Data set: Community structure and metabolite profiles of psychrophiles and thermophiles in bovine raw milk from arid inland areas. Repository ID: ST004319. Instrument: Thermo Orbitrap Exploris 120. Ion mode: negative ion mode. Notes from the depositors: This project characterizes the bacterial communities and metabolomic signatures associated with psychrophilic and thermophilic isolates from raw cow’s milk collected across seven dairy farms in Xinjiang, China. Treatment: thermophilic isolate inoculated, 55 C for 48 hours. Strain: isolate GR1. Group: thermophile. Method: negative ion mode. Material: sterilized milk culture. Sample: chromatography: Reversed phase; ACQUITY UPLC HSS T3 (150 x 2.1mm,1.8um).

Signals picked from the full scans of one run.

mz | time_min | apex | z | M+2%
472.242 | 7.25 | 1.4e5 | - | -
632.172 | 7.25 | 1.3e5 | - | -
285.066 | 7.25 | 1.3e5 | - | -
812.342 | 7.25 | 1.8e5 | - | -
117.933 | 7.25 | 1.5e5 | - | -
684.616 | 7.25 | 1.2e5 | - | -
579.144 | 7.25 | 1.1e5 | - | -
840.658 | 7.26 | 2.3e5 | - | -
591.468 | 7.26 | 2.0e5 | - | -
551.309 | 7.26 | 1.7e5 | - | -
838.193 | 7.26 | 1.6e5 | - | -
716.160 | 7.26 | 1.4e5 | - | -
640.282 | 7.26 | 1.4e5 | - | -
898.568 | 7.26 | 1.2e5 | - | -
685.483 | 7.26 | 1.0e5 | - | -
835.624 | 7.26 | 9.6e4 | - | -
648.471 | 7.26 | 2.0e5 | - | -
708.525 | 7.26 | 1.6e5 | - | -
377.248 | 7.26 | 1.6e5 | - | -
447.084 | 7.26 | 1.5e5 | - | -
693.130 | 7.26 | 1.5e5 | - | -
576.187 | 7.26 | 1.4e5 | - | -
866.466 | 7.26 | 1.1e5 | - | -
560.376 | 7.27 | 2.0e5 | - | -
814.435 | 7.27 | 1.7e5 | - | -
653.071 | 7.27 | 1.3e5 | - | -
611.163 | 7.27 | 1.3e5 | - | -
319.195 | 7.27 | 1.1e5 | - | -
622.192 | 7.27 | 1.1e5 | - | -
975.730 | 7.27 | 1.4e5 | - | -
647.130 | 7.27 | 1.4e5 | - | -
735.481 | 7.27 | 1.3e5 | - | -
215.860 | 7.27 | 1.1e5 | - | -
792.287 | 7.28 | 1.5e5 | - | -
457.250 | 7.28 | 1.3e5 | - | -
137.892 | 7.28 | 1.9e5 | - | -
716.602 | 7.28 | 1.5e5 | - | -
847.658 | 7.28 | 1.5e5 | - | -
213.964 | 7.28 | 1.5e5 | - | -
928.765 | 7.28 | 1.2e5 | - | -
654.479 | 7.29 | 2.0e5 | - | -
297.048 | 7.29 | 2.0e5 | - | -
871.669 | 7.29 | 1.7e5 | - | -
161.914 | 7.29 | 1.6e5 | - | -
160.936 | 7.29 | 1.6e5 | - | -
100.961 | 7.29 | 1.4e5 | - | -
311.169 | 7.29 | 1.4e5 | - | -
643.369 | 7.29 | 1.4e5 | - | -
425.234 | 7.29 | 1.3e5 | - | -
986.760 | 7.30 | 1.5e5 | - | -
771.393 | 7.30 | 1.3e5 | - | -
858.726 | 7.30 | 1.7e5 | - | -
575.472 | 7.30 | 1.6e5 | - | -
926.788 | 7.30 | 1.4e5 | - | -
758.357 | 7.30 | 1.2e5 | - | -
462.099 | 7.30 | 1.1e5 | - | -
877.639 | 7.31 | 1.4e5 | - | -
115.921 | 7.31 | 1.5e5 | - | -
486.332 | 7.32 | 1.6e5 | - | -
134.866 | 7.32 | 1.1e5 | - | -
575.110 | 7.32 | 1.0e5 | - | -
673.564 | 7.32 | 2.2e5 | - | -
692.138 | 7.32 | 2.0e5 | - | -
626.484 | 7.32 | 2.0e5 | - | -
733.363 | 7.32 | 1.8e5 | - | -
624.260 | 7.32 | 1.6e5 | - | -
699.635 | 7.32 | 1.4e5 | - | -
773.408 | 7.32 | 1.1e5 | - | -
943.569 | 7.33 | 1.9e5 | - | -
761.302 | 7.33 | 1.6e5 | - | -
976.738 | 7.33 | 1.6e5 | - | -
581.284 | 7.33 | 1.6e5 | - | -
755.559 | 7.33 | 1.4e5 | - | -
949.419 | 7.33 | 1.4e5 | - | -
676.396 | 7.33 | 1.4e5 | - | -
705.472 | 7.33 | 1.4e5 | - | -
445.204 | 7.33 | 1.3e5 | - | -
754.372 | 7.33 | 1.3e5 | - | -
832.662 | 7.33 | 1.1e5 | - | -
763.148 | 7.33 | 9.6e4 | - | -
756.552 | 7.34 | 1.4e5 | - | -
349.242 | 7.34 | 1.7e5 | - | -
835.509 | 7.34 | 1.3e5 | - | -
100.926 | 7.34 | 1.2e5 | - | -
201.041 | 7.35 | 1.6e5 | - | -
677.199 | 7.35 | 1.5e5 | - | -
720.493 | 7.35 | 1.5e5 | - | -
796.600 | 7.35 | 1.2e5 | - | -
788.538 | 7.35 | 1.1e5 | - | -
700.492 | 7.35 | 1.8e5 | - | -
424.425 | 7.35 | 1.5e5 | - | -
409.245 | 7.35 | 1.0e5 | - | -
399.276 | 7.35 | 1.7e5 | - | -
817.323 | 7.35 | 1.6e5 | - | -
464.128 | 7.35 | 1.5e5 | - | -
653.071 | 7.35 | 1.3e5 | - | -
585.299 | 7.35 | 1.2e5 | - | -
611.163 | 7.35 | 1.2e5 | - | -
697.254 | 7.35 | 1.2e5 | - | -
622.192 | 7.35 | 1.1e5 | - | -
